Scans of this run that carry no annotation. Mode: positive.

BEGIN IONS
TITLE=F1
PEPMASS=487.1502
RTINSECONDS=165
138.0908 86
154.0867 8
156.0795 8
170.0610 13
183.1123 11
220.0633 10
372.1343 7
389.1492 56
390.1524 12
391.1426 25
407.1559 55
408.1620 8
469.1442 23
471.1500 7
485.2297 7
485.2700 7
485.3018 8
487.1485 100
END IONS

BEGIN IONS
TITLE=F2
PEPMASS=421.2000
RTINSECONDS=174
86.0955 11
140.1061 100
156.0771 15
158.0631 12
183.0905 18
184.0759 24
198.0765 9
199.0907 32
216.0903 9
229.0956 33
245.0959 51
275.0688 9
276.0737 10
355.1823 19
373.1993 98
374.2047 12
403.1835 15
421.2025 17
END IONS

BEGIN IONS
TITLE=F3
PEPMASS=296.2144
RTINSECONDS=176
86.0976 3
87.0429 3
98.0861 3
100.0735 2
110.0720 3
113.0651 2
116.0694 10
130.1094 3
147.0706 2
156.0731 3
158.1156 6
222.0760 5
225.1518 5
266.1639 3
267.1967 2
274.0695 2
287.1418 4
296.2155 100
END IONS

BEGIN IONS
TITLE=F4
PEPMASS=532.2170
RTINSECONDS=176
87.0426 7
133.0845 6
178.0761 7
229.1530 9
231.0683 10
265.0834 11
275.0906 23
297.1118 7
342.0884 7
342.1087 7
459.2741 16
473.1458 98
474.1488 33
475.1464 8
497.2272 23
530.2017 8
530.2532 6
532.2145 100
END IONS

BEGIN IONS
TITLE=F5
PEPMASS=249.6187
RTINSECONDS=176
89.0593 5
126.0433 5
145.0190 9
161.0661 21
163.0290 20
174.0734 13
181.0392 12
183.0786 24
189.0442 25
196.0848 11
205.0912 47
207.0543 40
225.0651 5
227.1050 100
228.1109 7
233.0692 39
END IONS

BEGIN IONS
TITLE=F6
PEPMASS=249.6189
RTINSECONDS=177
89.0605 6
139.0533 13
145.0170 12
152.0576 5
161.0630 28
163.0279 21
174.0745 7
181.0353 9
183.0786 28
189.0441 20
205.0918 55
207.0533 48
218.1005 6
225.0650 7
227.1034 100
228.1089 7
233.0696 33
END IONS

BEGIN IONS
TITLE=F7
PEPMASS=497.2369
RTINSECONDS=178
437.2360 11
495.2408 100
497.2383 23
END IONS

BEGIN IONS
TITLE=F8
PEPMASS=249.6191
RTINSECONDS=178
110.0748 6
142.9965 9
145.0154 14
148.0950 6
153.0205 7
161.0654 31
163.0293 22
174.0702 9
183.0778 33
189.0455 18
196.0827 15
205.0400 6
205.0908 28
207.0517 19
225.0634 15
227.1054 100
233.0677 58
242.1222 8
END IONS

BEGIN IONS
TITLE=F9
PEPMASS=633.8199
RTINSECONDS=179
86.0962 19
110.0701 7
141.0663 7
159.0781 14
163.0953 6
187.1078 100
188.1018 6
272.1575 7
288.1561 17
300.1549 16
365.1562 6
371.1862 9
383.1651 6
399.2157 6
503.3076 10
545.2592 6
632.2361 7
633.8179 34
END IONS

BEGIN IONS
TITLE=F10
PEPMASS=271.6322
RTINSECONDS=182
89.0599 11
145.0176 27
161.0653 28
163.0272 17
174.0747 13
181.0371 13
183.0797 11
189.0419 19
196.0867 19
205.0919 16
207.0541 53
208.0556 6
218.0979 12
225.0665 8
227.1046 27
233.0688 36
249.1175 100
251.0799 41
END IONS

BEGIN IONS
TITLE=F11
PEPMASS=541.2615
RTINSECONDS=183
481.2624 11
539.2675 100
541.2637 41
END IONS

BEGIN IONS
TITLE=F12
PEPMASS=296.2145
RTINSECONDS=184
83.0497 1
84.0779 2
87.0434 3
98.0947 2
113.0572 1
116.0691 4
116.1053 2
137.1042 1
138.0873 1
158.1181 11
159.1191 2
165.1302 1
179.1432 1
181.0959 1
212.2041 1
238.1787 2
287.2047 1
296.2151 100
END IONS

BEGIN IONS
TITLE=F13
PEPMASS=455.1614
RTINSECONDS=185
138.0907 76
139.0954 12
156.1029 9
183.1125 6
184.0955 4
317.1288 5
319.1227 4
347.1396 6
365.1473 5
371.1386 5
389.1458 44
390.1522 9
391.1465 9
407.1575 43
408.1615 6
409.1510 14
437.1522 19
455.1629 100
END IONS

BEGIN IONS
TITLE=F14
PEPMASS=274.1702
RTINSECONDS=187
80.0542 21
89.0594 100
90.0677 4
102.0674 26
111.0734 9
124.0792 4
133.0869 77
134.0874 6
144.0579 5
155.0990 23
177.1120 38
199.1304 7
240.1556 5
END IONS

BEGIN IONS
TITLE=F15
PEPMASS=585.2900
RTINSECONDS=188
525.2886 12
583.2942 100
585.2917 31
END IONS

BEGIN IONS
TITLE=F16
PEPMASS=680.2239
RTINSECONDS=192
130.0633 5
183.0911 47
184.0758 63
185.0799 5
193.0629 5
239.1171 7
295.0969 19
296.0919 5
315.1588 5
331.1164 9
358.1397 45
359.1434 11
478.1581 5
479.1718 4
613.3402 19
614.3399 5
616.2286 6
680.2228 100
END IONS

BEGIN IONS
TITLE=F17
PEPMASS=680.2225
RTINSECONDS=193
131.0674 7
157.0597 6
183.0903 34
184.0761 64
185.0821 11
195.0805 6
207.0557 5
231.0951 9
239.1173 6
277.0995 5
295.0956 14
312.1227 7
331.1117 9
358.1395 47
359.1450 8
478.1582 14
613.3403 37
680.2216 100
END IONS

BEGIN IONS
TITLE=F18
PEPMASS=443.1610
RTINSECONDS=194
86.0950 4
112.1112 56
113.1130 5
142.1234 3
153.0553 4
206.0603 3
224.0671 10
226.0622 3
252.0640 9
294.0994 2
304.0616 3
363.1651 39
364.1711 11
365.1624 15
440.2201 3
441.1680 6
441.2256 3
443.1615 100
END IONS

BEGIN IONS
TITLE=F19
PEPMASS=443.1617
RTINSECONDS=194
112.1115 48
113.1160 5
190.0841 3
206.0583 3
215.1382 4
224.0674 5
226.0674 2
329.0672 3
363.1671 43
364.1734 7
365.1660 14
441.1756 3
443.1612 100
END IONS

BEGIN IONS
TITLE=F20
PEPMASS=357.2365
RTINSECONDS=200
87.0451 8
89.0595 100
133.0849 81
144.0770 18
166.0905 42
177.1116 48
188.1027 22
199.1259 22
207.0527 14
210.1151 20
221.1397 26
227.1742 9
233.0681 9
243.1493 15
251.0793 11
337.1705 12
340.2118 45
351.1992 19
END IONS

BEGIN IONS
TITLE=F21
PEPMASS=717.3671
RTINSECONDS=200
657.3657 15
658.3686 6
715.3699 100
717.3711 91
END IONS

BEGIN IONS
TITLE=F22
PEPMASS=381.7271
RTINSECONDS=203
89.0593 100
133.0852 85
134.0884 7
144.0770 36
166.0901 63
177.1124 38
188.1029 47
199.1256 11
210.1154 25
221.1378 18
232.1290 26
254.1432 16
362.2212 18
362.7232 22
373.2135 57
373.7144 15
374.2179 7
380.2065 19
END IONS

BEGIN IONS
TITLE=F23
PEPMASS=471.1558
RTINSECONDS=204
140.1068 85
141.1091 12
146.0593 5
159.1183 4
245.0989 4
271.1004 4
303.1678 6
319.1400 5
355.2654 6
373.1531 6
391.1634 100
392.1681 13
393.1626 27
468.2010 4
469.2026 4
471.1546 16
END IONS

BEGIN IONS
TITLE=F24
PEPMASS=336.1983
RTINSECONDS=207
116.0722 6
122.0732 6
141.1280 7
182.0777 23
183.1150 9
238.0844 19
262.1746 6
287.2061 9
292.1595 7
296.0164 11
296.2189 17
297.2152 9
316.1336 8
317.1512 8
318.1372 11
319.1596 10
320.1714 8
336.1969 100
END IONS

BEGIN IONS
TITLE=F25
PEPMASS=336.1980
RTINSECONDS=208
89.0592 29
98.0958 17
122.9864 21
130.0852 19
166.0842 20
178.1320 12
182.0628 19
196.0922 20
229.1273 15
243.1361 12
289.1636 16
292.1959 15
296.2073 17
296.7158 18
307.1389 12
318.1330 16
334.1977 13
336.1963 100
END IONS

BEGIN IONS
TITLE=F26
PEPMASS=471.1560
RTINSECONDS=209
111.1157 6
127.1112 13
140.1067 100
141.1105 8
373.1576 10
391.1631 83
392.1659 17
393.1595 31
471.1523 10
END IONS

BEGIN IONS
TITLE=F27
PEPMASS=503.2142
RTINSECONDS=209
89.0598 4
156.0789 4
170.0598 100
171.0620 14
183.0914 8
184.0756 28
185.0589 4
301.1556 32
302.1558 6
358.1368 5
359.1417 4
503.2137 38
END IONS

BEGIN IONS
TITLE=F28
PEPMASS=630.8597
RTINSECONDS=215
89.0589 66
111.0432 12
133.0849 100
177.1111 24
287.1411 12
349.1801 27
393.2085 12
437.2374 14
481.2636 19
611.3613 25
611.8573 33
619.8679 54
620.3762 25
622.3516 90
622.8497 51
623.3511 17
628.3779 12
630.8510 38
END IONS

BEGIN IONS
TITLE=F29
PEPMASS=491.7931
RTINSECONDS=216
89.0589 98
133.0852 100
134.0897 10
144.0777 21
166.0904 30
177.1120 52
188.1043 32
210.1174 31
221.1393 32
232.1284 25
243.1507 11
254.1415 22
472.2901 21
480.8023 18
481.3035 24
483.2798 52
483.7841 32
491.7887 23
END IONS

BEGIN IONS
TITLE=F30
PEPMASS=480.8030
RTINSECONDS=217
87.0423 8
89.0590 93
124.0801 10
133.0851 100
144.0767 11
155.0998 24
166.0896 11
177.1115 65
183.1126 12
184.1699 22
188.1039 9
199.1256 22
210.1169 10
221.1381 40
243.1538 24
434.1686 9
472.2930 11
480.8020 12
END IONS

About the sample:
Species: Homo sapiens
Acquired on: maXis impact HD
Study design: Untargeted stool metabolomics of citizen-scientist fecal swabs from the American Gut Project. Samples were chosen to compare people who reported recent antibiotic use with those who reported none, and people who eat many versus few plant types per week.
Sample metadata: material: stool (fecal swab); extract: 90% ethanol-water; method: reverse-phase C18 LC-MS, maXis Impact HD qTOF
Project: American Gut Phase 1 - Metabolomics
Tags: human, stool, fecal, metabolome
